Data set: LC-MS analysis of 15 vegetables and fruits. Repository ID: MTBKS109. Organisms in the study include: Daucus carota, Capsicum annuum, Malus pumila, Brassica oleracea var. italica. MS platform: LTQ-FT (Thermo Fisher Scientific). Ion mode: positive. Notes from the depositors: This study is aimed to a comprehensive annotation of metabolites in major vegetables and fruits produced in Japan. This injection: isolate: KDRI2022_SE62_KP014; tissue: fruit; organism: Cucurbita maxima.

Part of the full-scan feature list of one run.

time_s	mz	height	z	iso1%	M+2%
4926	521.277	9.4e3	-	-	-
4926	287.633	9.1e3	-	-	-
4926	846.062	8.5e3	-	-	-
4926	670.710	6.7e3	-	-	-
4926	1122.355	6.4e3	-	-	-
4926	520.567	5.9e3	-	-	-
4926	520.620	4.5e3	-	-	-
4930	542.321	2.9e4	-	-	-
4930	558.295	2.3e4	1	45	-
4930	968.606	2.2e4	1	50	-
4930	673.219	2.1e4	-	-	-
4930	967.418	9.3e3	-	-	-
4930	520.190	9.1e3	-	-	-
4930	300.159	8.0e3	-	-	-
4930	441.876	6.6e3	-	-	-
4930	520.138	5.1e3	-	-	-
4930	466.269	3.8e3	-	-	-
4934	520.542	4.4e3	-	-	-
4934	360.262	3.4e3	-	-	-
4938	313.273	3.5e4	-	-	-
4942	907.579	1.6e4	-	-	-
4946	295.226	6.8e3	-	-	-
4946	299.240	5.2e3	-	-	-
4946	355.229	4.5e3	-	-	-
4950	639.557	5.1e3	-	-	-
4965	271.188	4.6e3	-	-	-
4965	670.707	4.1e3	-	-	-
4974	482.323	2.3e4	-	-	-
4974	494.323	6.8e3	-	-	-
4977	512.276	7.1e3	-	-	-
4977	666.602	6.4e3	1	47	-
4977	285.224	4.9e3	-	-	-
4977	522.291	3.1e3	-	-	-
4981	364.269	3.8e3	-	-	-
4985	381.243	1.2e4	1	32	-
4985	643.587	8.4e3	1	58	-
4985	346.257	3.7e3	-	-	-
4988	293.211	1.0e4	-	-	-
4988	653.532	4.1e3	-	-	-
4988	436.252	3.5e3	-	-	-
4992	498.319	1.2e4	-	-	-
4992	357.299	7.4e3	-	-	-
4992	663.450	5.2e3	-	-	-
4992	394.297	4.7e3	-	-	-
4992	392.228	3.3e3	-	-	-
4997	698.434	2.4e4	-	-	-
4997	703.387	1.7e4	1	29	-
4997	681.406	9.9e3	-	-	-
4997	512.269	4.8e3	-	-	-
4997	684.200	3.6e3	-	-	-
5001	377.289	4.6e3	-	-	-
5020	558.296	4.4e4	1	30	-
5020	539.314	3.3e4	2	65	-
5020	806.966	3.1e4	2	82	-
5020	277.216	3.0e4	-	-	-
5020	279.647	1.4e4	-	-	-
5020	546.799	9.8e3	-	-	-
5020	751.768	9.4e3	-	-	-
5020	1068.646	8.6e3	-	-	-
5024	547.299	3.6e4	2	46	-
5024	675.748	3.4e4	-	-	-
5024	798.980	2.3e4	-	-	-
5024	1066.129	1.9e4	2	182	-
5024	548.302	1.8e4	-	-	-
5024	610.565	1.8e4	-	-	-
5024	520.232	1.7e4	3	51	-
5024	615.793	1.5e4	-	-	-
5024	520.517	1.2e4	-	-	-
5024	287.633	1.2e4	-	-	-
5024	839.168	1.1e4	-	-	-
5024	1039.424	9.4e3	-	-	-
5024	520.059	7.6e3	-	-	-
5024	281.247	6.4e3	-	-	-
5028	832.626	2.2e4	1	67	-
5028	452.241	1.4e4	-	-	-
5028	104.070	1.1e4	-	-	-
5028	520.138	8.9e3	-	-	-
5028	520.543	8.2e3	-	-	-
5028	520.722	4.9e3	-	-	-
5032	677.019	3.8e4	-	-	-
5032	612.644	2.9e4	-	-	-
5032	962.235	1.9e4	-	-	-
5032	520.086	8.4e3	-	-	-
5032	520.619	5.5e3	-	-	-
5035	964.823	1.7e4	-	-	-
5040	614.737	3.4e4	-	-	-
5040	750.202	3.0e4	-	-	-
5040	748.641	2.1e4	-	-	-
5040	598.317	1.9e4	-	-	-
5040	674.480	1.9e4	-	-	-
5040	671.962	1.8e4	-	-	-
5040	967.421	1.7e4	-	-	-
5040	506.292	1.2e4	-	-	-
5040	1120.607	1.0e4	-	-	-
5040	514.276	9.3e3	-	-	-
5040	454.392	9.3e3	-	-	-
5045	1360.873	3.2e4	1	74	-
5045	287.650	1.5e4	-	-	-
5045	847.060	1.1e4	-	-	-
5049	436.282	3.3e4	-	-	-
